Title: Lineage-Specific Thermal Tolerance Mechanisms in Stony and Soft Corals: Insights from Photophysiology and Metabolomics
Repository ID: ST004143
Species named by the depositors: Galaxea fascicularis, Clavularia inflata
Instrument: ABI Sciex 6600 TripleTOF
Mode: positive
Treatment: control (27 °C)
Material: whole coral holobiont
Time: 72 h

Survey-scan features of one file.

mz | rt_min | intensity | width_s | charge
423.176 | 0.59 | 3.3e7 | 2 | -
136.003 | 0.59 | 3.2e7 | 5 | -
373.128 | 0.59 | 2.7e7 | 3 | -
353.244 | 0.59 | 2.0e7 | 2 | -
184.060 | 0.59 | 1.9e7 | 5 | -
658.246 | 0.60 | 2.0e8 | 3 | 1
168.029 | 0.60 | 1.8e8 | 3 | 1
286.129 | 0.60 | 1.6e8 | 3 | -
196.060 | 0.60 | 1.2e8 | 3 | -
489.208 | 0.60 | 7.7e7 | 3 | -
410.348 | 0.60 | 7.3e7 | 2 | -
226.071 | 0.60 | 7.0e7 | 8 | -
647.256 | 0.60 | 5.7e7 | 3 | 1
393.321 | 0.60 | 5.2e7 | 2 | -
682.294 | 0.60 | 3.5e7 | 3 | -
415.303 | 0.60 | 2.8e7 | 2 | -
143.082 | 0.60 | 2.0e7 | 3 | -
499.193 | 0.60 | 1.6e7 | 6 | -
522.208 | 0.61 | 7.3e8 | 3 | 1
272.113 | 0.61 | 4.8e8 | 3 | 1
182.045 | 0.61 | 3.0e8 | 3 | 1
557.246 | 0.61 | 2.5e8 | 3 | 1
475.193 | 0.61 | 9.2e7 | 3 | -
633.241 | 0.61 | 8.3e7 | 3 | 1
337.248 | 0.61 | 6.7e7 | 4 | 1
371.145 | 0.61 | 5.9e7 | 2 | -
562.201 | 0.61 | 5.7e7 | 3 | 1
150.019 | 0.61 | 5.1e7 | 2 | -
668.278 | 0.61 | 5.0e7 | 2 | -
240.087 | 0.61 | 5.0e7 | 3 | -
494.214 | 0.61 | 4.4e7 | 3 | -
476.166 | 0.61 | 3.7e7 | 3 | -
415.209 | 0.61 | 3.7e7 | 3 | -
425.342 | 0.61 | 3.2e7 | 3 | -
492.198 | 0.61 | 2.3e7 | 3 | -
571.262 | 0.61 | 2.1e7 | 3 | -
228.087 | 0.61 | 1.8e7 | 4 | -
397.161 | 0.62 | 2.3e9 | 3 | -
508.193 | 0.62 | 8.0e8 | 3 | 1
351.119 | 0.62 | 3.7e8 | 3 | 1
427.171 | 0.62 | 3.2e8 | 2 | -
240.180 | 0.62 | 2.9e8 | 2 | -
432.198 | 0.62 | 2.4e8 | 3 | 1
543.230 | 0.62 | 2.1e8 | 3 | 1
365.134 | 0.62 | 1.9e8 | 3 | 1
437.153 | 0.62 | 1.5e8 | 3 | 1
223.154 | 0.62 | 9.0e7 | 2 | -
325.139 | 0.62 | 8.0e7 | 3 | 1
395.145 | 0.62 | 7.4e7 | 2 | -
399.163 | 0.62 | 7.0e7 | 3 | -
369.166 | 0.62 | 6.8e7 | 3 | -
319.092 | 0.62 | 6.8e7 | 3 | -
446.213 | 0.62 | 6.5e7 | 3 | 1
337.139 | 0.62 | 5.6e7 | 3 | 1
548.186 | 0.62 | 5.1e7 | 2 | -
453.127 | 0.62 | 5.0e7 | 3 | -
103.075 | 0.62 | 4.3e7 | 2 | -
291.098 | 0.62 | 4.2e7 | 3 | -
336.119 | 0.62 | 4.0e7 | 3 | -
462.150 | 0.62 | 3.9e7 | 3 | -
367.150 | 0.62 | 3.7e7 | 3 | -
353.171 | 0.62 | 3.7e7 | 3 | -
480.198 | 0.62 | 3.4e7 | 3 | -
392.145 | 0.62 | 2.9e7 | 7 | 1
423.310 | 0.62 | 2.7e7 | 3 | -
409.160 | 0.62 | 2.5e7 | 3 | -
478.182 | 0.62 | 1.9e7 | 3 | -
459.209 | 0.62 | 1.7e7 | 4 | -
387.180 | 0.62 | 1.6e7 | 3 | -
454.374 | 0.63 | 1.4e8 | 2 | -
279.098 | 0.63 | 1.1e8 | 4 | 1
323.124 | 0.63 | 9.1e7 | 4 | 1
307.129 | 0.63 | 5.1e7 | 3 | 1
437.347 | 0.63 | 4.1e7 | 2 | -
247.071 | 0.63 | 2.7e7 | 4 | -
494.177 | 0.63 | 2.5e7 | 3 | -
312.105 | 0.63 | 2.2e7 | 5 | -
344.134 | 0.63 | 2.2e7 | 4 | -
307.092 | 0.63 | 1.9e7 | 5 | -
263.066 | 0.63 | 1.7e7 | 3 | -
187.014 | 0.63 | 1.6e7 | 3 | -
383.145 | 0.64 | 2.3e9 | 3 | 1
337.103 | 0.64 | 4.2e8 | 3 | 1
418.182 | 0.64 | 3.0e8 | 3 | 1
401.156 | 0.64 | 1.8e8 | 3 | 1
165.091 | 0.64 | 1.7e8 | 3 | 1
265.082 | 0.64 | 1.5e8 | 3 | 1
498.400 | 0.64 | 1.4e8 | 2 | 1
542.427 | 0.64 | 1.4e8 | 2 | -
442.182 | 0.64 | 1.3e8 | 3 | 1
309.108 | 0.64 | 1.2e8 | 3 | 1
355.150 | 0.64 | 1.0e8 | 3 | 1
311.124 | 0.64 | 1.0e8 | 3 | -
423.138 | 0.64 | 9.2e7 | 5 | 1
277.082 | 0.64 | 8.0e7 | 4 | 1
293.113 | 0.64 | 7.4e7 | 3 | 1
400.171 | 0.64 | 6.5e7 | 3 | 1
414.187 | 0.64 | 6.3e7 | 3 | -
339.155 | 0.64 | 6.1e7 | 3 | 1
459.347 | 0.64 | 5.8e7 | 3 | 1
